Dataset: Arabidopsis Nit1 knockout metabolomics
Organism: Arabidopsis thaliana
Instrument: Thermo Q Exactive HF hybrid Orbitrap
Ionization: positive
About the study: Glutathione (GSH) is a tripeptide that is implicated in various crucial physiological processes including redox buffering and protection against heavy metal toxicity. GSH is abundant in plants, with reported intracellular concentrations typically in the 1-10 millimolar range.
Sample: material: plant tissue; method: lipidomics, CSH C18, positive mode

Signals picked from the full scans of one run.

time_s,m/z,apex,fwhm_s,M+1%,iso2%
30,224.1858,4.6e5,2,-,-
31,154.1228,9.8e5,2,-,-
31,251.1249,7.5e5,3,-,-
31,180.1596,7.4e5,2,-,-
31,164.1364,5.3e5,3,-,-
31,214.1798,1.9e6,2,11,-
31,227.1279,1.5e6,4,-,-
31,282.2044,7.7e5,2,-,-
31,246.1703,7.3e5,3,-,-
31,237.1487,5.9e5,3,-,-
31,195.1018,5.4e5,2,-,-
32,230.2117,4.1e6,2,15,-
32,275.2695,7.4e5,2,-,-
32,348.2748,7.0e5,2,-,-
32,243.2069,6.4e5,2,-,-
32,195.1382,5.0e5,4,-,-
32,158.0965,4.6e6,2,11,-
32,265.1405,3.1e6,2,-,-
32,130.0653,9.5e5,3,-,-
32,277.1283,6.1e5,2,-,-
32,156.0843,5.5e5,2,-,-
32,258.0386,5.4e5,1,-,-
32,225.1963,3.1e6,2,16,-
32,214.0802,1.1e6,5,-,-
32,270.2542,5.3e5,2,-,-
33,256.1698,9.4e5,2,-,-
33,665.4058,7.3e5,3,46,-
33,258.2067,5.8e5,2,-,-
33,344.2436,4.5e5,2,-,-
33,266.1519,4.6e6,3,15,7
33,292.2636,1.8e6,2,-,-
34,187.1265,3.8e6,2,12,-
34,211.1696,1.9e6,3,13,-
34,193.1589,1.8e6,3,14,-
34,175.1483,9.7e5,3,16,-
34,215.0523,5.1e5,2,-,-
34,306.2428,5.7e5,2,-,-
34,163.0754,5.4e5,2,-,-
34,239.1281,5.3e5,2,-,-
35,170.0999,1.9e6,2,-,-
35,467.1893,1.2e6,1,-,-
35,340.2484,9.2e5,3,21,-
35,251.1643,4.7e5,3,-,-
35,321.2031,3.2e6,2,13,12
35,256.0802,3.0e6,2,-,-
35,272.0543,2.3e6,2,-,-
35,278.1357,8.7e5,2,-,-
35,335.2188,7.6e5,2,-,-
35,130.1592,2.7e6,3,-,-
35,279.0937,2.4e6,2,18,-
35,344.2436,2.3e6,2,20,-
35,291.1957,1.8e6,2,22,-
35,337.1986,1.4e6,2,-,-
35,237.0694,1.4e6,2,-,-
35,327.2168,7.0e5,1,-,-
35,307.1897,5.8e5,2,-,-
35,336.2535,4.9e5,1,-,-
36,181.1224,1.7e6,2,10,-
36,272.2223,1.4e6,2,-,-
36,349.1989,7.3e5,2,-,-
36,309.2061,7.2e5,2,-,-
36,254.2115,7.1e5,2,-,-
36,372.2750,5.3e5,3,-,-
36,192.1385,1.1e6,2,17,-
36,255.1594,6.5e5,2,-,-
36,272.1858,5.9e5,2,-,-
36,367.2748,4.8e5,2,-,-
36,300.2171,4.5e5,2,-,-
37,343.2958,1.3e6,2,-,-
37,229.0685,1.2e6,2,14,-
38,160.0758,1.5e6,3,11,2
38,248.1141,5.7e5,1,-,-
39,368.2798,3.7e6,2,20,-
39,225.1963,2.9e6,2,17,-
39,275.2008,2.4e6,2,-,-
39,327.0083,9.9e5,2,-,-
39,345.2040,9.8e5,2,27,-
39,329.0054,8.9e5,2,-,-
39,361.1778,8.7e5,2,20,-
39,305.2111,6.4e5,2,16,-
39,323.2219,5.3e5,3,-,-
39,158.1540,5.1e5,2,-,-
39,1049.3264,4.6e6,3,73,-
39,1049.0757,3.7e6,3,120,-
39,1048.8250,1.5e6,2,-,-
39,257.1902,1.1e6,2,18,-
39,171.1381,5.2e5,2,-,-
40,294.2278,7.9e5,2,-,-
40,277.2012,5.7e5,2,-,-
40,389.2302,1.2e6,2,25,-
40,349.2376,9.2e5,3,28,-
40,1052.8304,9.0e5,3,70,-
40,1052.5800,7.7e5,3,98,-
41,412.3060,1.3e6,2,20,-
41,367.2483,1.2e6,2,22,-
41,453.1678,1.9e6,2,24,-
41,437.1938,1.5e6,2,25,-
41,502.3166,1.3e6,2,32,-
41,271.1695,1.2e6,2,20,-
41,271.1443,1.0e6,2,-,-
41,281.1386,8.3e5,1,-,-
41,459.2492,6.6e5,2,-,-
42,131.1292,2.3e6,6,-,-
42,243.0841,6.9e5,2,-,-
42,261.1810,6.0e5,2,-,-
42,256.2273,1.4e6,4,17,-
43,428.3850,1.8e6,1,-,-
43,363.2622,1.5e6,1,17,-
43,244.2062,9.9e5,2,-,-
44,343.2270,9.1e5,3,20,-
44,420.2746,4.6e5,2,29,-
44,214.2523,3.9e6,1,16,-
44,391.2458,5.6e5,2,-,-
45,509.2727,1.6e6,2,-,-
45,504.3173,1.1e6,2,-,-
45,372.2748,9.9e5,2,-,-
45,277.1801,6.0e5,1,-,-
45,319.1443,5.6e5,2,-,-
45,412.3061,5.1e5,1,-,-
45,325.2375,5.0e5,2,-,-
45,298.2379,4.6e5,2,-,-
45,227.2008,4.5e5,2,-,-
45,376.3061,2.9e6,1,-,-
45,599.4104,2.9e6,1,43,-
45,338.2693,2.8e6,1,-,-
45,130.1593,2.6e6,3,-,-
45,191.1796,2.3e6,1,-,-
45,358.2956,1.6e6,2,-,-
45,330.2639,1.1e6,2,18,-
45,295.2270,1.1e6,2,-,-
45,181.1224,1.0e6,2,9,-
45,135.1170,1.0e6,2,-,-
45,297.2428,9.2e5,2,-,-
45,315.1936,8.1e5,2,-,-
45,301.2164,6.4e5,1,-,-
45,219.1746,6.4e5,2,-,-
45,275.2009,6.1e5,2,-,-
45,237.1851,6.0e5,3,16,-
45,357.1475,6.0e5,2,23,-
45,313.2375,5.6e5,2,-,-
45,316.2849,5.4e5,2,-,-
45,335.2199,5.3e5,2,-,-
45,353.2690,5.3e5,2,-,-
45,367.2475,5.1e5,2,-,-
45,383.2585,5.1e5,1,-,-
45,288.2536,5.0e5,2,-,-
45,257.0995,4.7e5,1,-,-
46,360.3111,2.0e6,1,21,-
46,245.1174,6.8e5,2,-,-
46,337.2356,4.7e5,2,-,-
46,149.0235,2.8e6,18,-,-
48,331.2173,4.8e5,6,32,-
50,293.2114,1.6e6,3,20,-
50,332.2798,7.8e5,3,21,-
50,338.2692,5.9e5,3,22,-
51,376.3060,5.3e5,4,19,-
52,599.4103,5.0e5,5,56,-
53,221.1175,1.1e6,4,14,-
53,322.2380,9.6e5,4,21,-
53,277.1802,7.2e5,4,20,-
53,294.2067,7.0e5,4,18,-
53,279.1018,5.7e5,3,-,-
53,141.0005,2.9e6,24,-,-
54,163.1330,1.4e6,30,-,-
54,255.1781,5.0e5,5,-,-
54,259.1476,4.6e5,10,-,-
54,244.2275,5.2e5,5,14,-
55,518.3248,1.5e6,6,25,7
55,277.2165,5.5e5,5,-,-
55,307.2271,5.8e5,3,18,-
55,352.2849,5.1e5,3,21,-
57,316.2849,9.0e5,5,20,-
57,287.2008,6.3e5,3,21,-
58,327.2322,8.2e5,4,25,-
58,466.2131,6.4e5,3,30,-
58,316.2274,5.2e5,4,24,-
59,304.3003,4.6e5,3,18,-
59,371.1630,8.7e5,8,-,-
59,338.2689,5.0e5,5,23,-
59,294.2067,1.8e6,3,18,-
59,293.2112,1.1e6,5,19,29
59,200.2010,4.9e5,3,-,-
60,322.2379,4.5e5,3,25,-
60,268.2637,3.4e6,4,17,-
60,308.2563,3.4e6,4,20,1
60,294.2642,5.7e5,3,15,-
60,146.0636,4.6e5,65,-,-
61,267.1858,2.4e6,7,-,-
61,480.3537,7.4e5,3,24,-
62,422.3745,9.6e5,4,28,7
62,177.0912,5.0e5,3,12,-
63,267.1727,8.8e5,3,10,-
64,520.3405,4.2e6,3,29,5
64,367.2459,7.5e5,3,19,-
64,537.3039,6.9e5,3,-,-
64,383.2585,1.3e6,4,29,-
65,478.2934,9.7e5,3,21,-
65,271.2271,7.4e5,8,18,-
67,335.1257,3.9e6,2,24,-
67,351.0997,9.4e5,2,20,-
67,279.2321,8.3e5,5,21,-
67,400.2486,4.6e5,2,-,-
67,599.4103,2.2e6,5,45,-
67,318.3006,1.8e6,3,21,-
68,797.4457,8.3e5,3,50,17
68,537.3040,7.6e5,3,34,-
68,532.3486,5.7e5,3,27,-
69,520.3404,4.0e6,3,29,5
69,268.1940,2.2e6,3,-,-
69,184.0998,9.5e5,3,10,-
69,312.2535,8.0e5,3,20,-
69,792.4903,5.8e5,4,50,-
69,237.1851,5.8e5,3,9,-
69,295.2271,4.6e6,3,19,2
69,340.2849,3.3e6,3,21,3
69,317.2091,1.8e6,3,18,-
69,466.2933,9.2e5,3,22,-
70,141.0006,2.8e6,12,-,-
70,214.1020,1.0e6,51,-,-
70,214.0802,1.0e6,5,-,-
70,478.2934,5.5e5,3,-,-
72,399.2510,4.3e6,3,20,4
72,397.2931,8.9e5,6,21,-
72,357.3004,7.1e5,5,30,-
72,265.1438,5.2e5,3,-,-
73,579.2935,3.1e6,3,36,8
73,409.2740,2.8e6,4,29,3
73,317.1152,2.7e6,3,17,7
73,366.2642,2.2e6,3,18,-
73,209.0809,5.6e5,2,-,-
73,380.2799,4.6e5,3,-,-
73,323.1969,5.2e5,3,-,-
73,674.4402,3.0e6,3,37,9
74,247.2270,2.0e6,3,15,-
74,308.2797,1.2e6,3,17,-
74,264.2535,1.1e6,3,18,-
74,291.2533,9.1e5,3,14,-
74,292.2848,5.5e5,2,-,-
75,418.3531,3.7e6,3,25,4
75,488.2753,3.0e6,3,22,4
75,355.2847,2.3e6,4,22,-
75,390.3218,2.3e6,4,27,2
75,510.2573,1.2e6,3,23,-
75,411.2512,5.4e5,3,27,-
76,373.2952,2.0e6,4,22,-
76,259.1477,4.8e5,29,-,-
77,471.3799,6.1e5,4,32,-
78,163.1330,1.4e6,4,-,-
78,372.3476,5.6e5,3,23,-
79,502.3170,1.7e6,3,34,5
79,530.3485,1.2e6,3,34,8
79,485.2903,9.0e5,3,33,-
79,1045.3281,4.3e6,4,65,-
79,1045.0776,3.4e6,4,113,-
79,1044.8267,1.1e6,4,-,-
80,1048.5812,7.4e5,4,126,-
80,260.2377,6.1e5,2,22,-
80,690.4352,5.5e5,3,43,-
80,1049.3331,6.6e5,4,19,-
81,1048.8316,1.1e6,4,25,13
82,592.1296,6.5e5,3,25,-
83,518.3225,5.3e5,3,26,-
84,409.2743,1.6e6,4,28,4
84,522.3563,6.5e5,3,34,-
84,302.3057,5.5e5,3,21,-
85,395.2774,3.7e6,3,26,3
85,418.3533,1.6e6,3,26,-
85,390.3220,1.5e6,3,24,-
85,454.2935,8.3e5,3,24,-
85,355.2848,6.2e5,3,22,-
85,784.4769,5.3e5,3,48,15
85,373.2955,5.3e5,3,23,-
86,214.0995,8.8e5,10,-,-
86,163.1331,1.4e6,8,-,-
87,297.2429,7.1e5,9,-,-
87,332.3316,7.5e5,3,21,-
88,615.2461,5.9e5,3,52,20
89,349.2529,9.0e5,3,-,-
89,305.2478,7.0e5,7,-,-
89,367.2636,3.4e6,3,28,4
90,300.2899,5.0e5,3,24,-
91,141.0006,3.0e6,53,-,-
91,163.1330,1.4e6,7,-,-
91,375.3221,5.8e5,3,22,-
91,228.2325,1.7e6,3,19,-
91,261.2427,1.1e6,3,18,11
91,403.2331,6.3e5,3,22,-
92,299.2583,1.2e6,3,18,-
92,522.3561,6.9e5,3,26,-
92,278.2694,6.8e5,3,18,-
92,321.2404,6.5e5,3,18,-
92,315.1748,5.2e5,2,29,-
92,316.2849,4.6e5,6,22,-
93,678.4802,4.9e5,2,46,13
93,293.2478,9.4e5,3,19,-
93,634.4532,6.2e5,3,31,-
94,510.3561,4.0e6,3,27,5
94,698.4379,5.5e5,3,32,-
94,360.2536,4.7e5,3,22,-
94,676.4560,4.7e6,3,40,7
94,590.4271,7.4e5,3,29,-
95,583.4154,2.0e6,6,46,11
95,370.2956,1.2e6,3,20,-
95,502.3743,8.6e5,4,26,-
95,546.4009,7.6e5,4,34,-
95,326.2694,4.6e5,3,23,-
96,242.2845,1.7e6,3,17,-
96,375.2510,9.5e5,3,22,-
96,458.3482,8.7e5,4,34,-
96,414.3219,8.2e5,4,31,-
96,299.2584,1.3e6,4,23,-
96,344.3163,8.5e5,3,19,-
96,784.4770,6.6e5,3,51,17
97,284.3315,7.7e5,3,20,-
97,330.2430,5.0e5,3,23,-
97,702.4718,2.7e6,4,36,9
97,375.3222,8.5e5,2,20,-
97,634.4084,6.6e5,3,27,-
98,671.2727,7.7e5,3,54,23
99,654.4350,5.8e5,3,30,-
99,427.2670,1.5e6,7,24,4
99,422.3116,9.8e5,7,25,-
99,256.3000,8.0e5,3,23,-
99,450.3430,5.3e5,7,27,-
100,375.2684,2.3e6,3,30,4
100,314.2694,5.0e5,3,24,-
100,560.4317,4.8e5,3,34,-
100,393.2792,4.1e6,3,27,3
100,532.4003,5.5e5,3,32,-
101,370.2956,1.3e6,3,24,-
101,353.2688,6.8e5,3,18,-
102,692.4508,1.5e6,3,42,13
102,660.4246,1.9e6,3,43,11
103,127.5864,8.4e5,2,-,-
103,590.2970,6.8e5,4,33,29
103,298.3473,6.7e5,2,15,-
103,127.5895,5.9e5,2,-,-
103,548.3119,5.8e5,2,23,-
103,600.3263,5.4e5,3,35,-
104,163.1330,1.4e6,16,-,-
104,485.2904,9.1e5,3,27,-
105,530.3486,1.4e6,3,35,-
105,502.3170,6.9e5,3,33,-
105,174.1280,4.8e6,3,14,-
105,372.3475,1.0e6,3,27,-
105,324.2901,4.9e5,3,-,-
105,325.2352,4.8e5,3,21,-
105,718.4668,5.7e5,4,45,-
105,639.4031,4.6e5,19,-,-
106,149.0235,4.5e6,22,-,-
107,786.4926,7.0e5,3,51,12
108,422.3115,8.7e5,3,24,-
109,427.2670,1.3e6,2,22,-
109,674.4403,7.1e5,7,36,-
110,376.2486,4.2e6,3,25,4
110,251.0470,3.7e6,3,12,-
110,353.1727,2.5e6,3,21,4
110,249.1124,6.2e5,3,18,-
111,408.2302,1.6e6,3,24,-
111,363.1723,1.1e6,3,20,-
111,450.2772,5.4e5,3,24,-
111,418.2956,5.1e5,3,43,-
112,375.2686,6.0e5,4,35,-
113,336.3263,8.2e5,3,21,-
113,812.5086,6.7e5,4,49,15
113,133.1013,5.4e5,3,-,-
113,424.3639,4.8e5,2,12,-
113,523.2463,3.5e6,3,33,10
113,529.3280,2.2e6,3,-,-
113,572.3954,2.1e6,2,50,14
113,337.2013,2.0e6,3,22,-
113,125.5766,8.6e5,2,-,-
113,553.3279,8.3e5,2,36,-
113,189.1123,8.2e5,2,-,-
113,666.4353,8.1e5,2,39,-
113,991.5553,8.1e5,2,57,-
113,275.2585,7.4e5,3,-,-
113,435.2897,6.7e5,3,33,-
113,132.5843,6.4e5,3,-,-
113,558.3797,6.3e5,2,30,-
113,125.5796,6.3e5,2,-,-
113,380.3371,5.5e5,2,21,-
113,336.3114,5.5e5,3,18,-
113,586.4112,4.6e5,3,27,-
116,214.0742,4.6e5,8,-,-
117,770.4611,5.4e5,3,43,13
117,579.3662,1.1e6,3,34,-
117,574.4112,9.1e5,3,39,8
117,602.4445,7.2e5,2,46,-
118,325.2740,1.6e6,3,21,-
118,370.3319,7.8e5,3,23,-
118,820.4743,5.6e5,3,55,-
118,307.2635,4.9e5,4,26,-
119,485.2902,2.3e6,3,33,8
119,507.2722,2.2e6,3,34,5
120,285.2216,1.2e6,6,21,-
120,352.3213,8.5e5,4,22,-
120,786.4927,9.7e5,3,47,13
120,303.2321,9.1e5,4,18,-
121,348.2902,4.8e5,3,28,-
